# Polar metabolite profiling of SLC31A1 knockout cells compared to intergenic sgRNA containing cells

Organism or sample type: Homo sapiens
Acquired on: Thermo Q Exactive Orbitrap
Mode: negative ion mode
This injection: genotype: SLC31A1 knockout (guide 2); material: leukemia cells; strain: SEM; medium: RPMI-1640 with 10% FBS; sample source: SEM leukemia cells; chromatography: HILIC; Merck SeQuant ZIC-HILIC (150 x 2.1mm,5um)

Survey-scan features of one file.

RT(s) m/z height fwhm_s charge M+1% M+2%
429 138.986 1.2e6 13 - - -
429 387.821 7.5e5 13 - - -
429 275.041 7.2e5 16 - - -
429 342.960 3.8e5 12 - - -
429 223.025 3.5e5 13 - - -
429 438.949 1.9e5 10 - - -
429 274.481 1.8e5 13 - - -
429 426.999 1.7e5 8 - - -
429 317.032 1.7e5 9 - - -
429 94.030 1.1e5 12 - - -
429 658.991 1.1e5 13 - - -
429 420.937 1.1e5 10 - - -
429 680.976 9.7e4 8 - - -
429 182.995 9.3e4 36 - - -
430 116.072 1.2e6 12 1 6 -
430 179.035 6.2e5 12 - - -
430 80.965 4.1e5 95 - - -
430 403.052 3.6e5 8 - - -
430 389.819 3.3e5 12 - - -
430 263.017 1.5e5 10 - - -
430 437.057 1.3e5 13 - - -
430 341.964 1.2e5 12 - - -
432 241.035 1.2e6 12 1 14 -
432 88.988 3.5e5 92 - - -
432 151.040 3.4e5 14 - - -
432 558.979 3.1e5 15 - - -
432 395.172 2.8e5 22 - - -
432 321.019 2.7e5 15 - - -
432 192.051 2.4e5 13 - - -
432 273.025 1.9e5 13 - - -
432 483.078 1.0e5 6 - - -
432 353.037 9.9e4 16 - - -
432 216.996 9.6e4 10 - - -
432 195.030 8.9e4 37 - - -
433 257.030 2.8e5 16 - - -
433 263.997 2.8e5 14 - - -
433 361.023 1.6e5 8 - - -
433 334.975 9.6e4 7 - - -
434 151.981 2.7e5 23 - - -
434 126.986 9.8e4 75 - - -
434 73.029 9.7e4 39 - - -
435 151.026 2.2e5 10 - - -
435 155.046 8.7e4 12 - - -
436 432.921 1.2e5 46 - - -
436 395.046 9.6e4 13 - - -
436 135.045 9.5e4 14 - - -
436 576.917 8.5e4 16 - - -
437 586.993 9.1e5 10 1 30 12
437 394.764 2.2e5 10 - - -
437 85.029 2.2e5 16 - - -
437 395.007 1.7e5 16 - - -
437 338.958 1.1e5 34 - - -
439 372.971 4.8e5 9 - - -
439 629.005 3.5e5 12 1 24 -
439 394.930 2.5e5 17 - - -
439 271.046 1.7e5 16 - - -
439 371.975 1.1e5 13 - - -
439 231.990 9.0e4 7 - - -
440 152.996 1.0e6 9 - - -
440 323.062 9.0e5 10 1 14 -
440 133.014 4.9e5 13 - - -
440 294.993 3.1e5 10 - - -
440 372.958 1.5e5 32 - - -
440 203.056 1.1e5 16 - - -
440 145.051 1.0e5 20 - - -
440 247.035 9.1e4 10 - - -
440 86.025 8.7e4 29 - - -
441 197.977 5.4e5 26 - - -
441 319.067 3.9e5 16 - - -
441 548.967 3.7e5 8 1 27 -
441 171.041 3.4e5 18 - - -
441 628.037 8.9e4 37 - - -
442 391.088 5.3e5 14 1 18 -
442 162.041 3.5e5 45 - - -
442 108.003 3.2e5 22 - - -
442 187.098 3.1e5 13 - - -
442 104.035 1.8e5 12 - - -
442 201.004 1.6e5 15 - - -
442 206.031 1.1e5 15 - - -
442 197.957 1.0e5 14 - - -
443 245.039 1.4e6 15 1 12 -
443 242.028 1.4e6 15 1 17 5
443 106.996 1.2e6 10 - - -
443 110.991 6.2e5 102 - - -
443 377.073 5.9e5 14 1 16 -
443 298.003 4.0e5 14 1 20 -
443 459.905 3.0e5 63 - - -
443 315.072 1.1e5 15 - - -
443 198.038 1.1e5 6 - - -
443 345.047 9.5e4 21 - - -
443 373.077 9.0e4 28 - - -
444 460.900 6.9e5 64 - - -
444 287.041 4.3e5 18 - - -
444 136.994 2.8e5 70 - - -
444 139.999 2.8e5 12 - - -
444 311.041 2.8e5 12 - - -
444 153.991 2.2e5 44 - - -
444 299.041 1.2e5 25 - - -
444 253.035 8.4e4 12 - - -
445 120.070 1.1e6 13 - - -
